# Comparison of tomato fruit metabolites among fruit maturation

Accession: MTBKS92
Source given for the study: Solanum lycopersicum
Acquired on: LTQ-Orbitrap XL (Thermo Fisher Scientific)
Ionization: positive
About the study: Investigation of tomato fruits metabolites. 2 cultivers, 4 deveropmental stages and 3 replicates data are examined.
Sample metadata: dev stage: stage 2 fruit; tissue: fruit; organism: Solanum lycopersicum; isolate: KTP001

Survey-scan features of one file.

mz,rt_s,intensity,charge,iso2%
578.109,1322,5.4e4,-,-
818.914,1322,4.9e4,-,-
360.220,1322,3.5e4,-,-
198.386,1324,4.1e4,-,-
235.175,1324,3.5e4,-,-
578.152,1325,4.4e4,-,-
578.451,1326,5.2e4,-,-
199.187,1326,3.3e4,-,-
578.479,1327,4.2e4,-,-
199.183,1329,8.5e4,-,-
578.320,1329,4.6e4,-,-
578.465,1329,3.3e4,-,-
182.985,1330,9.6e4,-,-
578.523,1330,3.9e4,-,-
578.510,1330,3.3e4,-,-
548.306,1331,9.1e4,2,-
452.749,1336,5.2e4,-,-
448.342,1338,2.4e5,1,-
1066.543,1338,1.0e5,1,11
327.056,1338,6.0e4,-,-
533.775,1338,3.8e4,-,-
115.039,1338,3.5e4,-,-
572.299,1340,1.1e5,2,-
259.081,1340,3.7e4,-,-
241.071,1340,3.5e4,-,-
670.416,1341,9.9e4,1,-
199.175,1341,5.5e4,-,-
518.259,1341,3.2e4,-,-
1106.538,1343,5.4e4,1,-
288.253,1343,4.1e4,-,-
650.390,1345,1.6e5,1,-
781.329,1345,1.2e5,1,-
562.286,1345,5.9e4,2,-
576.270,1349,6.2e4,1,-
352.233,1350,4.6e4,-,-
723.334,1350,4.4e4,-,-
466.228,1352,4.4e4,-,-
578.011,1352,3.2e4,-,-
652.406,1354,1.0e5,-,-
578.298,1354,6.0e4,-,-
578.391,1354,3.9e4,-,-
678.370,1356,3.1e4,-,-
327.058,1358,5.3e4,-,-
896.464,1358,5.0e4,1,-
552.280,1358,3.7e4,-,-
578.043,1358,3.4e4,-,-
199.180,1360,1.2e5,-,-
235.176,1360,6.2e4,-,-
235.184,1366,6.6e4,-,-
578.118,1366,3.3e4,-,-
235.186,1367,3.8e4,-,-
235.176,1367,3.4e4,-,-
709.308,1367,3.3e4,1,-
199.183,1369,6.2e4,-,-
578.164,1369,4.0e4,-,-
578.290,1373,4.4e4,-,-
578.266,1375,4.1e4,-,-
951.480,1378,9.9e4,1,-
199.186,1378,6.7e4,-,-
382.838,1378,4.8e4,-,-
113.964,1378,4.6e4,-,-
578.124,1378,3.2e4,-,-
473.754,1379,2.5e5,2,-
810.917,1379,2.4e5,2,-
259.081,1379,1.9e5,1,-
115.039,1379,1.5e5,-,-
241.071,1379,1.5e5,-,-
814.458,1379,1.4e5,1,-
123.173,1379,1.4e5,-,-
487.166,1379,1.2e5,1,-
554.780,1379,1.1e5,2,-
392.727,1379,1.0e5,2,-
326.706,1379,9.4e4,3,-
619.208,1379,9.1e4,-,-
565.771,1379,9.0e4,2,-
488.759,1379,8.3e4,2,-
576.301,1379,7.2e4,2,-
946.501,1379,7.0e4,1,-
818.412,1379,5.9e4,1,-
123.285,1379,5.9e4,-,-
581.740,1379,5.0e4,2,-
327.208,1379,4.1e4,-,-
133.050,1379,3.4e4,-,-
597.258,1379,3.2e4,-,-
407.733,1381,1.5e5,2,-
652.379,1381,4.2e4,-,-
289.092,1381,4.2e4,-,-
889.240,1381,3.5e4,-,-
223.060,1381,3.2e4,-,-
199.190,1382,7.7e4,-,-
327.045,1382,7.2e4,-,-
578.136,1382,4.2e4,-,-
359.126,1382,4.0e4,2,-
578.106,1382,4.0e4,-,-
190.067,1382,3.9e4,-,-
190.034,1382,3.4e4,-,-
190.039,1382,3.1e4,-,-
327.049,1384,6.0e4,-,-
578.390,1384,4.3e4,-,-
367.112,1384,3.2e4,-,-
